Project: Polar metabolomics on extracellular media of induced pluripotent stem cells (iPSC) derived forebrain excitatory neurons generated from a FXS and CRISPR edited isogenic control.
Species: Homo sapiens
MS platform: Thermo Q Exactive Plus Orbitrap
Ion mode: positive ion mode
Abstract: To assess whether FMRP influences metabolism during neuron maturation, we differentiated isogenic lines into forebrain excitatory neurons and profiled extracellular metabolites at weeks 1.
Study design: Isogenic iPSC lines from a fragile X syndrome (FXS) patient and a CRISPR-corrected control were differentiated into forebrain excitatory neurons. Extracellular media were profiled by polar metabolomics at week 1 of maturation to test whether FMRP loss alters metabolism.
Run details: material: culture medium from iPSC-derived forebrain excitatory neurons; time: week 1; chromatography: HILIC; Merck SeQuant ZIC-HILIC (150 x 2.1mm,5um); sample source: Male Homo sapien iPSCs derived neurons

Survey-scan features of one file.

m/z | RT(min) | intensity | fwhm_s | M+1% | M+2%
144.066 | 6.11 | 9.1e5 | 33 | - | -
72.081 | 6.13 | 5.8e5 | 6 | - | -
104.071 | 6.16 | 1.1e6 | 6 | - | -
147.113 | 6.16 | 8.4e5 | 29 | 8 | -
127.087 | 6.16 | 7.9e5 | 53 | - | -
131.118 | 6.18 | 3.3e6 | 35 | 7 | -
206.104 | 6.18 | 1.1e6 | 42 | 9 | -
169.076 | 6.18 | 5.1e5 | 25 | 13 | -
88.076 | 6.21 | 2.8e6 | 13 | - | -
104.071 | 6.23 | 1.1e6 | 6 | - | -
123.041 | 6.25 | 6.2e5 | 36 | 12 | -
119.090 | 6.28 | 1.0e6 | 9 | - | -
111.056 | 6.28 | 5.0e5 | 27 | - | -
72.081 | 6.30 | 2.8e6 | 6 | - | -
95.061 | 6.30 | 8.3e5 | 47 | - | -
125.071 | 6.30 | 5.1e5 | 55 | - | -
276.196 | 6.33 | 9.7e5 | 36 | - | -
115.087 | 6.33 | 5.3e5 | 49 | - | -
88.076 | 6.35 | 2.8e6 | 9 | - | -
136.062 | 6.35 | 2.0e6 | 22 | - | -
168.069 | 6.35 | 1.7e6 | 46 | - | -
104.071 | 6.35 | 1.2e6 | 20 | - | -
113.108 | 6.35 | 1.1e6 | 45 | - | -
147.113 | 6.35 | 7.6e5 | 9 | - | -
98.072 | 6.35 | 6.5e5 | 37 | - | -
107.061 | 6.35 | 6.3e5 | 40 | 9 | -
112.087 | 6.35 | 6.1e5 | 39 | - | -
74.097 | 6.37 | 4.5e6 | 7 | - | -
213.098 | 6.37 | 1.5e6 | 50 | 9 | -
72.081 | 6.40 | 3.5e7 | 4 | - | -
194.085 | 6.40 | 1.0e6 | 49 | 11 | -
214.091 | 6.40 | 9.6e5 | 50 | - | -
73.077 | 6.40 | 5.4e5 | 37 | - | -
74.097 | 6.42 | 4.2e6 | 9 | - | -
171.113 | 6.42 | 3.4e6 | 56 | 10 | -
232.118 | 6.42 | 4.9e5 | 29 | - | -
162.050 | 6.47 | 5.5e5 | 17 | - | -
118.086 | 6.52 | 2.4e8 | 14 | 0 | -
119.090 | 6.52 | 1.4e7 | 11 | 3 | -
159.113 | 6.52 | 1.1e6 | 16 | 6 | -
123.103 | 6.52 | 6.5e5 | 14 | - | -
129.102 | 6.52 | 6.0e5 | 45 | - | -
72.081 | 6.54 | 1.3e8 | 10 | 0 | -
73.085 | 6.54 | 6.5e6 | 14 | 2 | -
117.074 | 6.54 | 7.8e5 | 4 | - | -
76.095 | 6.54 | 4.8e5 | 11 | - | -
174.076 | 6.57 | 7.3e6 | 11 | 7 | -
128.071 | 6.57 | 2.4e6 | 16 | 8 | -
118.091 | 6.57 | 1.9e6 | 14 | 11 | 56
119.084 | 6.57 | 9.1e5 | 9 | - | -
118.092 | 6.57 | 8.7e5 | 11 | - | -
291.085 | 6.57 | 5.6e5 | 10 | - | -
118.079 | 6.57 | 5.4e5 | 9 | - | -
72.081 | 6.59 | 1.2e8 | 10 | 0 | -
70.066 | 6.59 | 4.7e6 | 4 | - | -
118.083 | 6.59 | 1.2e6 | 11 | - | -
73.078 | 6.59 | 5.8e5 | 13 | - | -
116.071 | 6.61 | 1.4e8 | 4 | - | -
72.081 | 6.61 | 9.7e7 | 6 | 0 | -
80.050 | 6.61 | 6.3e5 | 27 | - | -
308.134 | 6.64 | 1.5e6 | 16 | 16 | -
117.068 | 6.64 | 1.3e6 | 6 | - | -
342.118 | 6.66 | 9.1e5 | 17 | 21 | -
70.066 | 6.69 | 4.5e7 | 6 | - | -
445.165 | 6.69 | 5.4e5 | 23 | - | -
116.066 | 6.71 | 5.6e6 | 9 | - | -
118.075 | 6.71 | 3.8e6 | 9 | - | -
156.042 | 6.71 | 1.4e6 | 6 | - | -
70.066 | 6.76 | 6.3e7 | 6 | 0 | -
116.057 | 6.76 | 2.7e6 | 16 | - | -
116.082 | 6.76 | 2.4e6 | 6 | - | -
160.034 | 6.76 | 1.5e6 | 16 | - | -
384.144 | 6.76 | 1.5e6 | 13 | 20 | -
138.053 | 6.76 | 1.5e6 | 13 | - | -
116.063 | 6.76 | 1.2e6 | 17 | - | -
192.576 | 6.76 | 1.0e6 | 13 | - | -
116.080 | 6.76 | 9.3e5 | 10 | - | -
116.067 | 6.78 | 7.0e6 | 6 | - | -
71.069 | 6.78 | 4.8e6 | 20 | - | -
368.166 | 6.78 | 3.2e6 | 13 | 25 | 15
116.065 | 6.78 | 1.8e6 | 11 | - | -
310.107 | 6.78 | 1.5e6 | 13 | 13 | -
90.092 | 6.78 | 1.0e6 | 43 | - | -
116.055 | 6.78 | 1.0e6 | 7 | - | -
269.080 | 6.78 | 5.4e5 | 11 | - | -
79.042 | 6.78 | 5.3e5 | 33 | - | -
116.071 | 6.83 | 9.8e8 | 20 | 0 | -
70.066 | 6.83 | 6.8e7 | 9 | 0 | -
117.074 | 6.83 | 6.0e7 | 20 | 2 | 1
234.077 | 6.83 | 4.6e6 | 75 | 8 | 5
121.087 | 6.83 | 2.0e6 | 20 | - | -
157.097 | 6.85 | 2.0e6 | 17 | 8 | -
98.060 | 6.85 | 5.6e5 | 23 | - | -
371.123 | 6.85 | 4.7e5 | 18 | - | -
116.083 | 6.87 | 2.1e6 | 10 | - | -
116.078 | 6.87 | 1.3e6 | 14 | - | -
116.059 | 6.87 | 1.2e6 | 16 | - | -
91.055 | 6.87 | 5.9e5 | 17 | - | -
70.066 | 6.90 | 6.4e7 | 9 | - | -
74.097 | 6.90 | 2.9e6 | 6 | - | -
250.051 | 6.90 | 1.7e6 | 44 | 8 | -
116.032 | 6.90 | 9.1e5 | 20 | - | -
116.085 | 6.90 | 6.9e5 | 16 | - | -
198.089 | 6.90 | 6.9e5 | 14 | - | -
451.183 | 6.90 | 4.7e5 | 19 | - | -
182.081 | 6.92 | 7.8e6 | 17 | 12 | -
165.055 | 6.92 | 2.4e6 | 17 | 13 | -
116.111 | 6.92 | 1.5e6 | 16 | - | -
123.044 | 6.92 | 1.2e6 | 17 | - | -
140.068 | 6.92 | 1.1e6 | 34 | - | -
262.077 | 6.92 | 1.0e6 | 19 | 16 | -
119.049 | 6.92 | 7.7e5 | 17 | - | -
147.044 | 6.92 | 5.6e5 | 19 | - | -
240.095 | 6.95 | 1.4e7 | 17 | 8 | -
136.076 | 6.95 | 2.8e6 | 19 | 8 | -
116.060 | 6.95 | 1.7e6 | 9 | - | -
283.132 | 6.95 | 8.4e5 | 19 | - | -
457.202 | 6.95 | 6.7e5 | 13 | - | -
256.069 | 6.97 | 1.0e6 | 16 | - | -
218.113 | 6.99 | 1.6e7 | 17 | 9 | 1
130.050 | 6.99 | 8.7e5 | 17 | - | -
147.076 | 6.99 | 8.3e5 | 16 | - | -
117.068 | 7.02 | 2.4e6 | 11 | - | -
122.081 | 7.02 | 1.2e6 | 6 | - | -
201.087 | 7.02 | 1.2e6 | 17 | 14 | -
86.097 | 7.07 | 2.3e6 | 53 | - | -
116.068 | 7.07 | 1.1e6 | 7 | - | -
74.097 | 7.11 | 4.6e6 | 19 | - | -
122.081 | 7.11 | 3.0e6 | 12 | 6 | 2
113.108 | 7.11 | 6.5e5 | 23 | - | -
144.066 | 7.11 | 5.2e5 | 84 | - | -
86.097 | 7.14 | 2.0e6 | 10 | - | -
168.069 | 7.14 | 1.6e6 | 37 | - | -
104.071 | 7.14 | 1.0e6 | 12 | - | -
104.107 | 7.19 | 6.6e5 | 76 | - | -
162.112 | 7.21 | 1.1e8 | 13 | 8 | 1
131.118 | 7.21 | 1.5e6 | 62 | - | -
117.074 | 7.23 | 2.0e6 | 10 | - | -
128.954 | 7.23 | 5.0e5 | 14 | - | -
162.105 | 7.26 | 8.0e5 | 14 | - | -
139.018 | 7.26 | 5.7e5 | 32 | - | -
74.097 | 7.28 | 4.5e6 | 6 | - | -
123.041 | 7.28 | 8.4e5 | 29 | - | -
166.053 | 7.33 | 6.2e5 | 12 | 6 | -
74.097 | 7.38 | 4.7e6 | 9 | - | -
130.159 | 7.38 | 9.2e5 | 12 | - | -
113.108 | 7.38 | 6.2e5 | 12 | - | -
136.062 | 7.40 | 1.6e6 | 7 | - | -
115.087 | 7.47 | 5.1e5 | 64 | - | -
168.077 | 7.50 | 1.6e7 | 10 | 8 | 1
297.111 | 7.50 | 6.5e5 | 12 | 12 | -
380.166 | 7.52 | 1.4e6 | 12 | 14 | 2
104.071 | 7.52 | 7.8e5 | 13 | - | -
294.118 | 7.55 | 1.3e7 | 12 | 12 | 2
174.076 | 7.55 | 1.1e6 | 27 | - | -
276.108 | 7.55 | 6.9e5 | 13 | 14 | -
88.076 | 7.57 | 3.4e6 | 53 | - | -
70.066 | 7.57 | 3.2e6 | 6 | - | -
132.102 | 7.57 | 2.9e6 | 22 | - | -
239.106 | 7.57 | 2.1e6 | 16 | - | -
74.097 | 7.60 | 5.6e6 | 12 | - | -
189.123 | 7.62 | 5.2e5 | 32 | 9 | -
264.108 | 7.67 | 8.9e5 | 14 | 12 | -
162.076 | 7.67 | 4.9e5 | 14 | - | -
381.129 | 7.67 | 4.8e5 | 12 | 21 | -
282.118 | 7.69 | 1.2e7 | 13 | 11 | 2
252.108 | 7.69 | 1.1e6 | 10 | 11 | -
104.071 | 7.69 | 8.2e5 | 9 | - | -
205.068 | 7.72 | 2.1e6 | 13 | 6 | -
130.159 | 7.72 | 9.1e5 | 7 | - | -
113.108 | 7.72 | 5.7e5 | 7 | - | -
72.081 | 7.74 | 1.5e6 | 7 | - | -
106.087 | 7.74 | 5.5e5 | 7 | - | -
74.097 | 7.76 | 4.9e6 | 36 | - | -
304.100 | 7.76 | 4.1e6 | 13 | 12 | 2
274.089 | 7.76 | 4.7e5 | 10 | 12 | -
104.071 | 7.79 | 1.0e6 | 10 | 6 | -
146.081 | 7.79 | 7.3e5 | 6 | - | -
102.055 | 7.84 | 2.4e7 | 7 | 5 | -
74.061 | 7.84 | 2.2e7 | 9 | 5 | -
106.087 | 7.86 | 1.7e6 | 7 | - | -
164.029 | 7.86 | 8.9e5 | 23 | 6 | -
120.066 | 7.88 | 1.1e8 | 13 | 5 | 1
212.095 | 7.88 | 3.4e7 | 43 | 7 | 4
74.061 | 7.88 | 2.7e7 | 11 | 4 | -
84.045 | 7.88 | 9.2e5 | 13 | - | -
97.076 | 7.88 | 5.4e5 | 23 | - | -
102.055 | 7.91 | 2.8e7 | 9 | 4 | -
72.081 | 7.91 | 1.4e6 | 40 | - | -
194.085 | 7.91 | 9.3e5 | 26 | - | -
203.053 | 7.91 | 9.3e5 | 24 | 8 | -
140.068 | 7.91 | 7.9e5 | 22 | - | -
113.108 | 7.91 | 6.6e5 | 20 | - | -
125.071 | 7.91 | 5.6e5 | 17 | - | -
297.111 | 7.93 | 9.7e5 | 12 | 13 | -
83.061 | 7.93 | 5.3e5 | 27 | - | -
104.071 | 7.96 | 8.6e5 | 33 | - | -
106.087 | 7.98 | 2.5e6 | 12 | 4 | -
72.081 | 7.98 | 1.3e6 | 7 | - | -
292.102 | 7.98 | 6.4e5 | 14 | 12 | -
